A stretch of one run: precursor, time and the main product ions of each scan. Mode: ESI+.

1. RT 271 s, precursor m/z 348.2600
{"peaks": [[76.022,23],[77.006,637],[81.070,18],[84.961,17],[89.060,21],[94.032,595],[95.086,25],[95.998,17],[97.102,16],[123.118,19],[125.151,18],[308.091,58],[308.124,999],[308.872,22],[309.129,195],[326.140,28],[326.881,19],[334.148,20]]}

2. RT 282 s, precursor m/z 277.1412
{"peaks": [[55.935,110],[57.070,19],[95.086,14],[124.087,63],[133.066,40],[149.023,67],[156.012,47],[169.933,75],[183.912,137],[185.931,25],[195.915,29],[201.923,115],[203.938,62],[204.043,135],[213.923,999],[214.923,81],[219.936,42],[231.933,290],[232.937,29],[236.938,175],[254.952,38],[277.141,291]]}

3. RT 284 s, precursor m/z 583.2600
{"peaks": [[125.134,59],[184.075,128],[220.052,61],[225.105,99],[237.103,68],[239.120,68],[251.121,113],[253.136,206],[253.255,52],[269.131,73],[285.127,238],[286.131,92],[297.122,650],[298.129,112],[299.140,74],[523.246,84],[566.240,324],[567.238,71],[583.253,999]]}

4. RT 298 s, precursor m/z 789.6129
{"peaks": [[60.081,24],[86.096,102],[87.100,10],[104.107,18],[125.000,47],[184.073,999],[185.077,119],[186.078,27]]}

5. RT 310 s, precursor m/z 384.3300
{"peaks": [[57.070,49],[60.081,28],[67.054,18],[69.070,25],[71.086,34],[81.070,27],[82.065,44],[83.086,19],[85.101,16],[86.096,145],[95.085,29],[109.101,16],[125.000,70],[133.065,22],[184.073,999],[185.077,50],[236.237,87],[262.252,147],[263.256,34],[264.268,272],[265.271,46],[340.357,23]]}

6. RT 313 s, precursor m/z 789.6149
{"peaks": [[60.081,22],[86.096,101],[87.100,11],[104.107,13],[125.000,46],[184.073,999],[185.077,116],[186.078,28]]}

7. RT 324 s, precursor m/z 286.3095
{"peaks": [[55.055,28],[57.071,999],[58.074,33],[69.071,89],[71.087,669],[72.090,46],[81.071,30],[83.086,94],[85.102,467],[93.071,18],[95.087,64],[97.103,76],[107.087,25],[109.103,49],[121.102,23],[123.118,22],[135.119,19],[165.115,27],[180.084,179],[181.091,164],[268.303,25],[269.253,95]]}

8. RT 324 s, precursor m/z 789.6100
{"peaks": [[60.081,23],[86.096,101],[87.100,11],[104.107,11],[125.000,46],[184.073,999],[185.077,113],[186.077,24]]}

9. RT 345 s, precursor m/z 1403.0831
{"peaks": [[57.071,35],[69.071,25],[71.074,23],[71.086,28],[81.071,36],[83.086,33],[85.102,28],[86.096,497],[95.086,38],[97.102,28],[109.102,27],[146.982,999],[184.073,126],[605.551,47],[626.586,49],[627.546,67],[628.551,32],[750.592,23],[751.532,23],[809.658,20],[810.598,89],[811.624,35]]}

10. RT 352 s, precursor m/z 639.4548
{"peaks": [[57.071,25],[67.055,24],[69.071,28],[71.086,29],[81.071,36],[83.086,28],[89.060,29],[95.086,95],[109.102,37],[247.095,29],[279.234,29],[280.238,24],[299.266,22],[357.205,26],[359.216,820],[360.226,128],[361.232,999],[362.236,196],[362.429,22],[453.389,24],[621.455,47],[639.456,888]]}

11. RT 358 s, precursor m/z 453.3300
{"peaks": [[57.071,78],[71.086,23],[81.071,15],[90.005,15],[95.086,17],[151.900,18],[177.045,16],[187.036,999],[188.040,146],[202.110,14],[407.981,17],[413.272,22],[419.395,27],[446.893,24],[453.335,252]]}

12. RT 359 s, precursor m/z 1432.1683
{"peaks": [[67.055,28],[71.074,61],[81.070,26],[86.096,999],[87.101,61],[95.086,15],[146.982,954],[147.987,19],[164.994,14],[184.062,15],[184.076,59],[505.133,13],[603.729,13],[613.613,15],[644.427,22],[651.597,57],[652.601,360],[653.605,156],[776.592,109],[777.604,48],[835.662,163],[836.675,65]]}

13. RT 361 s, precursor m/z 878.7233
{"peaks": [[60.082,20],[71.073,12],[86.096,154],[104.108,14],[125.000,45],[146.982,121],[184.073,999],[185.077,60]]}

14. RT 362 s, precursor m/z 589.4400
{"peaks": [[125.988,51],[132.032,52],[377.150,55],[478.381,69],[589.445,999]]}

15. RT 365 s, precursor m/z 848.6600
{"peaks": [[57.034,11],[57.070,23],[60.081,13],[69.071,31],[71.073,15],[71.086,32],[83.086,31],[85.102,11],[86.096,320],[95.086,10],[97.102,11],[104.108,12],[125.000,66],[146.982,205],[184.050,37],[184.073,999],[185.079,33],[666.620,15],[789.579,10]]}

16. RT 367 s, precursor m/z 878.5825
{"peaks": [[57.071,15],[60.082,23],[86.096,192],[104.108,14],[125.000,48],[146.982,192],[184.073,999],[185.077,55],[627.531,13]]}

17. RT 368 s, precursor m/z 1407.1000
{"peaks": [[53.901,18],[57.071,29],[71.086,31],[81.071,40],[83.086,33],[86.096,474],[87.888,22],[95.086,32],[146.982,999],[151.171,22],[184.076,160],[342.419,23],[410.359,28],[590.148,25],[645.498,36],[722.524,24],[810.610,46]]}

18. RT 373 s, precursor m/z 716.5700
{"peaks": [[86.097,64],[106.028,32],[140.150,29],[184.073,999],[185.079,43],[252.272,118],[264.268,891],[265.272,221],[275.710,31],[282.281,59],[413.437,33],[445.529,34],[518.505,125],[519.501,46],[536.512,34]]}

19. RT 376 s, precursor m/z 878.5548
{"peaks": [[57.071,20],[60.082,21],[71.086,22],[81.071,20],[86.096,236],[95.086,12],[125.000,49],[146.982,281],[184.050,29],[184.073,999],[185.077,48],[605.556,10],[627.535,10]]}

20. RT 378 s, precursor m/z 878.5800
{"peaks": [[55.055,11],[57.071,26],[60.082,24],[69.070,10],[71.086,11],[85.102,11],[86.096,222],[87.100,10],[95.087,25],[97.102,11],[125.001,62],[146.982,267],[167.073,70],[184.051,35],[184.073,999],[185.077,72],[431.352,97],[432.362,20],[627.543,23]]}

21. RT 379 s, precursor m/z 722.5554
{"peaks": [[59.050,19],[60.081,13],[86.097,90],[87.045,37],[184.073,524],[185.080,86],[253.879,17],[361.277,32],[511.265,36],[519.268,68],[520.274,18],[540.491,22],[641.167,20],[722.553,999]]}

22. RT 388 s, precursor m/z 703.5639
{"peaks": [[83.889,36],[86.097,50],[184.073,999],[335.225,720],[336.227,165],[703.565,315]]}

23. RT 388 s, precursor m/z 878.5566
{"peaks": [[57.071,24],[60.081,22],[71.073,13],[71.086,13],[81.071,24],[86.096,275],[87.100,11],[95.086,22],[104.108,13],[125.000,53],[146.982,371],[184.050,29],[184.073,999],[185.077,56],[605.557,10],[627.541,24],[628.544,20],[751.536,21],[810.609,13],[811.620,12]]}

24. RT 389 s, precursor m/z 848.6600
{"peaks": [[57.071,25],[60.081,21],[69.070,21],[71.086,27],[81.070,17],[83.086,17],[85.102,30],[86.096,420],[87.101,17],[93.070,15],[95.086,18],[97.102,17],[109.102,17],[121.102,15],[125.001,61],[146.982,345],[184.073,999],[185.079,55],[235.173,19],[338.268,16],[492.141,16],[720.299,16]]}

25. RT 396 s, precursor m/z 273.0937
{"peaks": [[50.925,11],[75.031,14],[87.045,23],[88.076,21],[125.152,16],[150.104,33],[233.077,14],[273.094,999]]}

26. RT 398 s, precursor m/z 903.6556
{"peaks": [[69.070,29],[75.056,26],[83.086,32],[86.096,522],[92.956,23],[104.107,33],[125.001,29],[146.982,568],[149.134,23],[149.148,25],[184.073,999],[185.080,33],[225.780,25],[305.984,34],[452.241,28],[461.404,29],[652.611,113],[653.611,53],[854.718,29],[874.602,32]]}

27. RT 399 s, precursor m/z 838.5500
{"peaks": [[57.071,16],[67.055,14],[69.070,24],[73.029,14],[81.070,16],[85.102,20],[86.096,477],[87.044,27],[87.100,20],[95.086,25],[125.001,25],[146.982,500],[147.987,15],[170.163,16],[184.073,999],[185.079,18],[203.937,13],[410.474,17],[580.663,17],[654.620,75],[744.056,18],[779.596,16]]}

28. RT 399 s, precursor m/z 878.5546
{"peaks": [[57.071,26],[60.081,13],[69.070,11],[71.086,12],[81.070,13],[83.086,10],[86.096,257],[87.100,12],[95.086,13],[97.102,13],[104.107,10],[109.102,11],[125.001,41],[146.982,407],[184.050,31],[184.073,999],[185.077,63],[627.544,31],[810.612,35],[811.616,22]]}

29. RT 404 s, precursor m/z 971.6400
{"peaks": [[86.096,780],[93.959,55],[146.982,999],[157.182,60],[270.794,71],[278.722,62],[438.255,68],[536.887,82],[652.609,321]]}

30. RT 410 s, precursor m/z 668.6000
{"peaks": [[109.014,28],[114.066,27],[158.073,30],[283.268,123],[311.299,113],[312.301,31],[668.594,999]]}

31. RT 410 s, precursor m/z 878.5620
{"peaks": [[57.071,27],[60.081,18],[69.071,11],[71.086,11],[81.071,25],[86.096,264],[95.086,33],[97.102,11],[104.108,21],[125.000,53],[146.982,330],[184.051,32],[184.073,999],[185.077,65],[627.542,28],[810.615,23]]}

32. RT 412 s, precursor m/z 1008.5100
{"peaks": [[58.084,52],[67.042,45],[81.071,60],[86.097,619],[95.087,57],[115.034,57],[146.982,999],[621.496,242],[622.495,83],[674.512,79]]}

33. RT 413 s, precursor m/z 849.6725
{"peaks": [[55.055,14],[57.070,33],[60.081,26],[69.070,35],[71.074,17],[71.086,28],[81.071,19],[86.096,386],[97.102,16],[125.001,73],[142.854,18],[146.982,380],[175.119,17],[184.073,999],[185.079,65],[286.737,19],[538.989,19],[588.491,21],[625.913,22],[789.581,22]]}

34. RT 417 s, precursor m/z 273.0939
{"peaks": [[58.066,11],[85.996,10],[87.045,18],[100.853,11],[102.065,12],[108.085,12],[139.953,12],[150.104,27],[273.094,999]]}

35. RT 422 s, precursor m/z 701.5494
{"peaks": [[58.056,20],[61.971,21],[86.097,108],[90.977,41],[112.863,25],[143.101,25],[158.966,57],[184.073,513],[195.082,32],[226.953,92],[239.791,29],[275.727,27],[333.203,999],[334.208,204],[573.626,28],[701.550,340]]}

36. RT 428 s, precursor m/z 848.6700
{"peaks": [[55.055,15],[57.071,31],[60.081,19],[69.071,15],[71.086,29],[81.071,17],[83.086,18],[86.096,382],[95.086,28],[125.001,33],[146.982,322],[182.124,13],[184.073,999],[185.079,60],[196.124,17],[324.700,15],[666.620,23],[667.639,19]]}

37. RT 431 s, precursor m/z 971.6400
{"peaks": [[55.055,51],[64.067,50],[71.074,91],[86.096,952],[131.036,54],[132.110,64],[146.982,999],[264.271,107],[621.496,95],[652.613,363],[835.681,105],[840.936,71]]}

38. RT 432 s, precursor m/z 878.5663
{"peaks": [[57.071,33],[60.082,28],[69.071,13],[71.073,19],[71.086,19],[81.071,23],[85.102,24],[86.096,321],[87.101,22],[95.086,27],[97.102,20],[104.108,12],[125.000,42],[146.982,420],[184.050,31],[184.073,999],[185.077,64],[626.592,12],[627.545,31],[628.534,16],[751.531,13],[810.619,27]]}

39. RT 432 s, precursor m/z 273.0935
{"peaks": [[87.044,14],[106.087,15],[150.104,16],[192.082,12],[273.094,999]]}

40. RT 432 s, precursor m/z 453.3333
{"peaks": [[61.941,26],[81.032,24],[187.037,999],[188.043,117],[254.120,29],[413.273,99],[453.334,233]]}

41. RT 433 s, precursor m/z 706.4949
{"peaks": [[57.070,190],[73.029,42],[184.076,40],[251.052,10],[327.078,148],[328.088,33],[383.140,368],[384.143,95],[439.203,650],[440.206,182],[441.214,11],[495.266,999],[496.268,317],[497.280,43],[551.329,429],[552.332,182],[553.342,25],[607.390,376],[608.394,197],[609.408,29],[663.454,214],[664.456,106]]}

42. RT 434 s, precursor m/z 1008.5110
{"peaks": [[53.979,33],[71.073,41],[81.070,49],[86.096,577],[119.087,42],[146.982,999],[185.821,40],[253.201,41],[312.858,46],[347.260,61],[460.107,54],[469.670,45],[621.495,183],[805.571,64]]}

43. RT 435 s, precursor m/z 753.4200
{"peaks": [[60.082,12],[86.096,134],[87.044,13],[125.001,18],[146.973,15],[146.982,95],[184.073,999],[185.078,20],[196.973,13],[291.901,14],[399.180,15],[542.340,14],[685.436,173],[686.438,146]]}

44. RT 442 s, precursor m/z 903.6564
{"peaks": [[56.022,26],[71.086,34],[76.070,32],[83.086,32],[86.096,895],[87.044,49],[87.100,32],[104.108,130],[146.982,914],[184.073,999],[185.078,38],[237.945,35],[305.986,167],[366.406,38],[464.012,38],[652.601,270],[653.613,79],[776.602,77],[834.688,39],[835.666,46],[836.679,48]]}

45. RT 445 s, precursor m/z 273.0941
{"peaks": [[91.924,20],[150.104,15],[233.078,14],[250.198,13],[273.094,999]]}

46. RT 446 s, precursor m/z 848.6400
{"peaks": [[55.055,15],[57.071,25],[69.070,24],[71.074,14],[71.086,22],[81.070,19],[85.009,13],[85.101,12],[86.096,387],[93.071,17],[95.086,23],[97.102,20],[125.001,23],[146.982,310],[184.073,999],[185.079,29],[217.842,16],[408.342,15],[574.502,15],[666.625,36],[790.624,23]]}

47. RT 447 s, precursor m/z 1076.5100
{"peaks": [[86.097,543],[90.020,63],[146.982,999],[147.053,68],[244.838,63],[269.745,65],[304.906,69],[350.164,78],[435.103,88],[619.976,84],[621.499,251],[804.562,83]]}

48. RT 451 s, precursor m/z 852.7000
{"peaks": [[60.081,18],[71.073,13],[86.096,276],[125.001,54],[146.982,188],[184.073,999],[185.079,58],[238.777,11],[363.211,10],[621.494,17]]}

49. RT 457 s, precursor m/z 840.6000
{"peaks": [[57.071,10],[60.081,18],[71.086,12],[81.070,15],[83.086,10],[86.096,202],[87.045,11],[125.001,50],[146.982,215],[184.073,999],[185.080,41],[186.081,13],[346.091,11],[388.338,11],[422.080,10],[532.706,10],[647.298,11],[791.667,10]]}

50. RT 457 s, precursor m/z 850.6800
{"peaks": [[57.071,17],[83.086,14],[86.096,306],[104.108,11],[125.001,43],[146.982,213],[162.958,12],[184.073,999],[185.080,16],[274.825,11],[290.002,14],[498.027,11],[750.230,13],[781.245,15],[794.763,11]]}

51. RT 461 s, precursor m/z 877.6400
{"peaks": [[57.070,10],[60.081,25],[86.096,211],[87.100,11],[95.086,12],[104.107,22],[125.000,45],[146.982,127],[184.073,999],[185.077,38],[626.583,15],[750.570,10]]}

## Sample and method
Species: Homo sapiens
Instrument: Q Exactive
Preparation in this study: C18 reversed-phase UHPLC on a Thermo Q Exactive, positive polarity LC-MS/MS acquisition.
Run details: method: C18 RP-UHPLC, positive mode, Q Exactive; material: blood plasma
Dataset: ONR HumanStudy
Keywords: Sleep
